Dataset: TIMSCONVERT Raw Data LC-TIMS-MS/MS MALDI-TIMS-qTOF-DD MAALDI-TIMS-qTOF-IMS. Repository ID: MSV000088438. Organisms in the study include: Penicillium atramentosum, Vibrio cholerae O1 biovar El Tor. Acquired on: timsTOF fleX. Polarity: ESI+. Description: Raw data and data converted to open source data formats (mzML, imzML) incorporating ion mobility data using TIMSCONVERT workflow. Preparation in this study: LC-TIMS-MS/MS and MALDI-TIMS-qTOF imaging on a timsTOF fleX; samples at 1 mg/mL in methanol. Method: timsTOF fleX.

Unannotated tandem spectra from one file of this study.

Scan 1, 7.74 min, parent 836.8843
strong (>30%): 752.9996 743.8260 516.6605 479.6576 449.2862 402.9431 318.8830 293.6990 177.1147 133.0888 133.0852 116.0844 103.0777 103.0761

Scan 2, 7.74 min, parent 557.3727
strong (>30%): 438.2973 395.2561 367.9167 312.9622 273.1769 265.1685 177.1168 177.1147 145.0883 133.0870 129.0885 102.0678 102.0630 101.0613

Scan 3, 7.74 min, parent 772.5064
strong (>30%): 770.8442 770.8354 177.1168 133.0907 133.0888 133.0870 133.0852 103.0777 102.0694 101.0629
medium (5-30%): 204.1348 171.0993 129.0921 101.0597

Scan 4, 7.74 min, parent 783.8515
strong (>30%): 133.0907 133.0888 133.0870 102.0678
medium (5-30%): 582.0414 445.9896 408.2867 147.1034 131.0892 116.0844 109.0781 103.0777 101.0613 101.0597

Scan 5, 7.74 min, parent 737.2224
strong (>30%): 133.0888 133.0870 133.0852 124.0820 102.0694
medium (5-30%): 177.1147 147.1015 131.0910 129.0939 109.0781 109.0765 103.0777 103.0761 101.0613

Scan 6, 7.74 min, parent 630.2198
strong (>30%): 587.6362 468.3080 370.8353 338.2269 313.2222 221.1422 153.1031 133.0888 133.0870 117.0945 109.0781 109.0765 102.0694 99.0805

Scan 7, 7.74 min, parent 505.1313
strong (>30%): 453.2575 425.5158 363.8812 352.7480 313.8462 275.1629 263.9296 247.1035 223.8033 212.1366 177.1168 133.0870 109.0765 95.0268

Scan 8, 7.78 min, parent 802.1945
strong (>30%): 800.5338 800.1851 679.9561 638.9062 395.7683 382.2575 147.1034 133.0870 131.0910 124.0820 124.0803 109.0781 103.0761 101.0613

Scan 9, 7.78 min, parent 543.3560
strong (>30%): 538.3417 288.2003 237.1502 220.1586 177.1147 160.1112 147.0977 133.0888 133.0852 131.0892 116.0878 109.0781 103.0777 103.0745

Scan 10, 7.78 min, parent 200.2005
strong (>30%): 200.2028 200.2005
medium (5-30%): 102.0902 97.1053

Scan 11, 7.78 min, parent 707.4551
strong (>30%): 382.2606 177.1147 147.1053 133.0888 133.0870 109.0765
medium (5-30%): 703.4498 427.0427 160.1132 147.1034 109.0781 102.0694 101.0597 99.0821

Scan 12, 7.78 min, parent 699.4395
strong (>30%): 697.7988 697.4649 686.9213 669.1374 518.6020 231.1606 133.0907
medium (5-30%): 697.4691 697.4565 641.8014 402.9431 396.2589 383.9215 298.2036

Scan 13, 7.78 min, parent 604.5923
strong (>30%): 177.1168 177.1147 177.1126 133.0907 133.0888 133.0870 109.0781 109.0765 103.0777 103.0761 102.0694 102.0678
medium (5-30%): 168.1090 124.0803

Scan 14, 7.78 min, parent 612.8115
strong (>30%): 609.6196 409.2804 379.0110 316.7166 308.2194 133.0888 133.0870 124.0838 124.0820 102.0694 102.0678 101.0629 101.0613
medium (5-30%): 428.0883

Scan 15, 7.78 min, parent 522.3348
strong (>30%): 450.6505 438.2973 407.9547 407.4920 381.2263 290.1377 288.8552 265.1813 242.1652 177.1147 177.1126 163.1004 133.0888 101.0613

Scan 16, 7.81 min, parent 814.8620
strong (>30%): 810.6570 807.8743 532.3635 505.8094 494.3212 479.3047 353.2438 287.6988 133.0888 131.0928 131.0729 117.0826 102.0694
medium (5-30%): 102.0710

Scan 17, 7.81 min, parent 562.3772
strong (>30%): 353.7103 307.2159 279.1802 277.1850 270.1789 224.8233 211.1458 182.1213 177.1147 153.1031 147.1034 133.0870 131.0892 101.0565

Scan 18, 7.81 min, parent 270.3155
strong (>30%): 270.3192 270.3166 270.3140
medium (5-30%): 186.2217

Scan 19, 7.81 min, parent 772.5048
strong (>30%): 599.1459 351.8819 300.7112 133.0888 133.0870 131.0711 129.0903 109.0765
medium (5-30%): 554.8558 455.9631 445.3091 154.1078 133.1089 131.0892

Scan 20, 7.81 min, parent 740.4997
strong (>30%): 740.5068 740.4982 133.0888 133.0870 129.0921 109.0765
medium (5-30%): 734.8328 642.0977 507.8408 455.8011 147.1015 133.0852 117.0911 101.0597

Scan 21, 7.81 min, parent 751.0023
strong (>30%): 403.8795 373.7472 367.7469 367.2471 353.9035 338.7299 278.1725 203.1313 177.1147 133.0907 133.0870 124.0803 102.0710 101.0581

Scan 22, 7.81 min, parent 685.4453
strong (>30%): 529.3597 494.7324 393.9973 378.7588 358.2421 177.1126 133.0888 133.0870 133.0852 131.1073 129.0921 129.0903 109.0765 102.0678

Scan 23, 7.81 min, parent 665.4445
strong (>30%): 133.0888 133.0870 133.0834
medium (5-30%): 427.8791 285.7027 191.1316 147.1034 133.0852 129.0921 117.0928 109.0781 104.0797 103.0761 102.0694

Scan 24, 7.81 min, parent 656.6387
strong (>30%): 529.5452 375.2456 361.0051 248.1629 177.1147 177.1126 133.0907 133.0888 124.0820 109.0781 109.0765 103.0761 102.0694
medium (5-30%): 368.4473

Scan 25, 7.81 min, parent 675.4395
strong (>30%): 673.7071 509.9511 485.5349 475.6582 466.2993 419.6717 399.2466 393.9377 371.2341 349.4258 277.8142 249.1696 102.0694 102.0678

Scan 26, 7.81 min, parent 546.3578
strong (>30%): 146.0970 133.0870 127.0766 109.0781
medium (5-30%): 337.2279 219.8094 184.1208 177.1168 177.1147 133.0907 133.0852 131.1109 131.0892 109.0765

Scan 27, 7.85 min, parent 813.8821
strong (>30%): 813.8817 813.8727 522.6910 339.2274 279.1802 273.6995 177.1168 147.1034 133.0870 117.0911 117.0586 109.0781 109.0765 101.0597

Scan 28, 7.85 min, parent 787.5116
strong (>30%): 133.0888 133.0870 109.0765 103.0761 102.0694
medium (5-30%): 665.7651 640.4170 506.3213 413.2671 145.0883 143.1060 133.0907 133.0852 101.0613

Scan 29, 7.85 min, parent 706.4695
strong (>30%): 706.4750 133.0888 133.0870 129.0921 103.0761 102.0694 102.0678
medium (5-30%): 706.4792 496.8295 177.1105 124.0803 109.0781 103.0777 101.0613

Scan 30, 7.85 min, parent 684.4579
strong (>30%): 684.4551 133.0907 133.0888 133.0870 101.0613
medium (5-30%): 680.9619 177.1126 133.0852 131.0910 129.0939 109.0765 103.0777 102.0694 102.0678

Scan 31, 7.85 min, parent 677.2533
strong (>30%): 133.0907 133.0888 133.0870 129.0921 109.0781 103.0777 102.0694 102.0678 101.0613
medium (5-30%): 235.1613 133.0852 109.0765 103.0761 101.0597

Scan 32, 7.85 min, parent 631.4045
strong (>30%): 418.2711 177.1147 133.0888 133.0870 129.0903 116.0861 103.0777 102.0710 102.0694 102.0678 101.0597
medium (5-30%): 134.0898 133.0907 131.0910

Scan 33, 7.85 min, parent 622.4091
strong (>30%): 133.0888 133.0870 124.0838 124.0820 109.0765 103.0777 102.0710 102.0694
medium (5-30%): 388.2655 341.2357 334.2340 217.1303 177.1147 102.0678

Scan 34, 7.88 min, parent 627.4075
strong (>30%): 226.1522 177.1126 133.0870
medium (5-30%): 620.1722 367.2440 356.2410 346.2428 290.2050 205.1385 191.1316 146.0989 133.0852 131.0892 99.0821

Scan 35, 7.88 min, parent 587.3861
strong (>30%): 506.0013 432.2804 360.2399 350.1883 343.8299 332.2119 320.9775 177.1147 133.0888 133.0870 129.0957 124.0820 102.0694 101.0613

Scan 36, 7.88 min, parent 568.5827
strong (>30%): 408.9288 356.9691 348.2245 327.9742 323.8860 310.1951 285.8630 211.1458 200.8069 177.1147 133.0888 124.0820 103.0777 102.0694

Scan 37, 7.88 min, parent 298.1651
strong (>30%): 298.1654 280.1581
medium (5-30%): 298.1681 298.1626 280.1554 198.0776 185.0654 184.0650 184.0629 184.0607 172.0618 124.0415 123.0474 121.0293

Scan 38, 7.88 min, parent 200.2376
strong (>30%): 200.2408 200.2386
medium (5-30%): 200.2363 117.1424 116.1440

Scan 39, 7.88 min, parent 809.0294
strong (>30%): 597.7195 526.8177 481.5838 394.7944 337.2366 281.1747 143.1079 133.0888 133.0870 133.0852 131.1091 129.0921 124.0838 103.0761

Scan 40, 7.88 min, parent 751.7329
strong (>30%): 133.0888 133.0870
medium (5-30%): 177.1147 133.0907 133.0834 131.0892 129.0939 129.0921 124.0820 109.0765 103.0761 102.0710 102.0694 102.0678

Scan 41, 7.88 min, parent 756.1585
strong (>30%): 756.1642 754.5095 749.8417 147.1034 143.1060 134.0934 133.0852 131.0910 124.0820 109.0748 103.0777 103.0745 102.0694 102.0678

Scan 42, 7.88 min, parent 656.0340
strong (>30%): 177.1147 177.1126 133.0888 133.0870 102.0694 102.0678 101.0597
medium (5-30%): 221.1422 182.1235 177.1168 153.1031 124.0838 103.0761 101.0613

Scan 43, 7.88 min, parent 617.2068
strong (>30%): 191.1294 177.1168 177.1147 147.1053 133.0888 133.0870 124.0838 124.0820 103.0777 103.0761
medium (5-30%): 219.1422 177.1126 124.0803 101.0613

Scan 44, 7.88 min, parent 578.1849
strong (>30%): 573.8886 439.5090 373.0052 366.9171 366.7415 360.9781 301.2101 251.1516 177.1147 160.1112 153.1050 133.0888 103.0633 95.0869

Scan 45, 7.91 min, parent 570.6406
strong (>30%): 412.2878 379.0172 368.9176 325.2040 320.2220 312.2162 304.2097 288.1976 191.1316 177.1126 140.0599 133.0870 117.0911 102.0678

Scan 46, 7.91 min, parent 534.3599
strong (>30%): 478.7962 441.0276 343.8856 343.2324 324.8736 315.6826 306.6954 301.1526 283.1921 249.8386 246.8080 133.0870 131.1019 109.0765

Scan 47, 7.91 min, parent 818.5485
strong (>30%): 818.5545 133.0907 133.0888 133.0870 131.0910 103.0777 103.0761
medium (5-30%): 818.5590 191.1316 133.0852 129.0939 109.0765 102.0694 101.0613

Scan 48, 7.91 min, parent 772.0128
strong (>30%): 569.8791 422.7885 396.2715 367.9257 308.8745 177.1147 134.0934 133.0888 133.0870 127.0766 116.0844 109.0765 103.0745 102.0694

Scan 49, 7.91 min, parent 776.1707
strong (>30%): 774.5253 774.1955 133.0888 133.0870 129.0921 103.0761 101.0597
medium (5-30%): 773.8569 401.0263 129.0939 127.0748 124.0838 103.0777 102.0678

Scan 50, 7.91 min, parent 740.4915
strong (>30%): 735.1669 686.4700 489.0826 479.9969 471.8129 433.3028 411.2777 365.7556 147.1053 147.1034 133.0888 133.0870 109.0781 103.0777

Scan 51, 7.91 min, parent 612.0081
strong (>30%): 258.8480 191.1316 147.1034 133.0888 133.0870 133.0852 129.0957 124.0838 115.0769 103.0777 103.0761 102.0694 101.0613 101.0597

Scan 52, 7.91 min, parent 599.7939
strong (>30%): 191.1316 177.1126 147.1034 133.0888 133.0870 133.0852 129.0921 124.0820 109.0781 103.0761 102.0694 102.0678
medium (5-30%): 175.1183 101.0629

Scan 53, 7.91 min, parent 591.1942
strong (>30%): 377.2472 373.2555 357.9790 324.2302 319.2274 308.7079 306.9528 279.1882 277.9222 258.8404 177.1126 133.0870 103.0793 101.0597

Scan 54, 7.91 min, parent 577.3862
strong (>30%): 519.0952 480.0211 395.2623 369.7254 364.0320 302.8552 295.9429 267.1484 244.8309 177.1147 133.0870 113.0617 103.0761 102.0694

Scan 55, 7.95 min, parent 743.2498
strong (>30%): 612.6355 413.0069 412.0376 387.2573 333.2294 177.1126 153.1050 133.0888 133.0870 129.0921 124.0855 109.0765 102.0694 101.0597

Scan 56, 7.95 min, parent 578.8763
strong (>30%): 367.2380 351.2389 255.1695 254.8364 235.1565 235.1541 191.1228 153.1050 147.1053 147.1034 133.0870 133.0852 103.0793 102.0694

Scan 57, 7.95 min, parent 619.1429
strong (>30%): 617.0476 579.7676 490.7930 438.7474 409.2452 403.8509 397.2693 376.2013 329.8629 275.1865 223.1300 223.1253 133.0888 131.0892

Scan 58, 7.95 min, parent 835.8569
strong (>30%): 133.0888 133.0870
medium (5-30%): 834.2178 833.2322 664.7665 585.8869 323.2151 306.1919 191.1316 177.1168 177.1147 129.0903 109.0781 102.0678

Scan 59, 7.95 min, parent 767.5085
strong (>30%): 326.1965 189.1508 133.0870
medium (5-30%): 765.7545 596.7347 518.0228 514.6725 479.3220 454.5537 431.7844 380.7574 362.1139 113.0583 103.0777

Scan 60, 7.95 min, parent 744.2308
strong (>30%): 133.0888 133.0870 129.0921 101.0613
medium (5-30%): 742.4948 147.1053 134.0898 133.0907 133.0852 117.0928 109.0798 109.0765 102.0694 102.0678
